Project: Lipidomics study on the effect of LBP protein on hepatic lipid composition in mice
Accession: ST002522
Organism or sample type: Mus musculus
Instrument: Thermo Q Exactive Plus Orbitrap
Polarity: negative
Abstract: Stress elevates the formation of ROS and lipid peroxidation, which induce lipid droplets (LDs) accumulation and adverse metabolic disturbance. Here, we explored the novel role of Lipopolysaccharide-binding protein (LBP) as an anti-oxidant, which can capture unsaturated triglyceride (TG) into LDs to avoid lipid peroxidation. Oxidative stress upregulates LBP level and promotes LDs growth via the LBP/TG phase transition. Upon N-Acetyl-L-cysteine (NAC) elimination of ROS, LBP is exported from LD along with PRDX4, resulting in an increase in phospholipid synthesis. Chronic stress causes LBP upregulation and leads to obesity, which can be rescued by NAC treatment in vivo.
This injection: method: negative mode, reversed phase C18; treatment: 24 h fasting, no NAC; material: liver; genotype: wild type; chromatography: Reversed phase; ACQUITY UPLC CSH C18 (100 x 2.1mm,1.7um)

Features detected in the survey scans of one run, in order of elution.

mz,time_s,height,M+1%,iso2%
201.654,648,1.4e5,-,-
207.662,648,1.1e5,-,-
207.417,648,8.7e4,-,-
705.513,649,1.7e6,39,-
962.680,649,1.4e6,59,-
704.515,649,5.6e5,-,-
661.507,649,2.3e5,59,-
973.662,649,1.9e5,-,-
1617.255,649,1.8e5,76,-
468.414,649,1.5e5,-,-
894.623,649,1.5e5,-,-
1594.209,649,1.5e5,107,-
715.424,649,1.2e5,-,-
871.619,650,1.4e6,40,-
702.545,650,1.1e6,44,12
655.497,650,6.9e5,48,-
870.624,650,6.4e5,-,-
743.604,650,6.3e5,46,-
1591.239,650,5.3e5,93,65
677.492,650,5.2e5,42,-
200.907,650,4.6e5,-,-
796.631,650,4.0e5,53,-
972.184,650,3.1e5,-,-
786.603,650,2.9e5,-,-
201.158,650,2.2e5,-,-
200.913,650,2.0e5,-,-
972.680,650,1.7e5,-,-
687.521,652,6.0e5,34,-
301.225,652,2.5e5,-,-
296.434,652,1.8e5,-,-
741.440,652,1.7e5,-,-
223.134,652,8.9e4,-,-
208.152,653,9.0e5,14,-
788.562,653,8.9e5,59,-
1620.214,653,6.8e5,96,52
772.588,653,6.2e5,-,-
208.403,653,4.1e5,-,-
986.169,653,3.8e5,119,-
208.158,653,3.5e5,-,-
467.411,653,3.0e5,-,-
833.518,653,2.6e5,-,-
823.582,653,2.0e5,56,-
208.409,653,1.9e5,-,-
866.628,653,1.5e5,-,-
296.685,653,1.3e5,-,-
309.207,653,1.1e5,-,-
968.583,653,1.0e5,-,-
849.598,653,1.0e5,-,-
908.640,654,1.1e6,55,16
598.543,654,6.7e5,39,-
1582.178,654,5.6e5,90,-
1643.269,654,4.4e5,60,-
824.543,654,2.6e5,39,-
1556.157,654,1.0e5,-,-
862.558,656,9.3e5,45,19
876.596,656,7.2e5,59,-
795.641,656,5.8e5,-,-
1014.712,656,5.7e5,53,-
614.519,656,4.8e5,53,-
1605.232,656,4.7e5,80,-
894.497,656,2.4e5,-,-
213.921,656,2.3e5,-,-
674.574,656,9.2e4,-,-
204.643,656,8.6e4,-,-
923.648,657,1.0e6,65,15
213.915,657,5.0e5,-,-
214.166,657,2.5e5,-,-
950.613,657,1.7e5,-,-
861.672,657,1.5e5,-,-
846.634,657,1.5e5,-,-
845.632,657,1.4e5,-,-
687.470,658,2.4e5,58,-
257.939,658,9.0e4,-,-
926.612,660,9.7e5,70,-
897.633,660,5.4e5,48,-
301.223,660,2.6e5,-,-
207.411,660,1.6e5,-,-
641.465,660,1.2e5,-,-
722.550,661,8.2e5,40,-
1212.754,661,6.7e5,-,-
760.565,661,4.4e5,56,-
826.611,661,4.0e5,-,-
390.870,661,2.6e5,-,-
1065.764,661,1.7e5,-,-
725.611,661,1.3e5,-,-
714.509,662,1.6e6,40,-
208.064,662,1.5e6,11,-
740.523,662,9.9e5,-,-
788.522,662,7.9e5,58,-
885.550,662,7.7e5,66,27
782.429,662,6.5e5,-,-
716.523,662,6.3e5,40,-
691.426,662,6.1e5,60,-
327.233,662,4.9e5,-,-
741.591,662,4.4e5,-,-
774.544,662,4.3e5,-,-
480.309,662,4.1e5,-,-
642.568,662,3.7e5,32,-
722.514,662,3.7e5,44,-
986.168,662,3.4e5,124,-
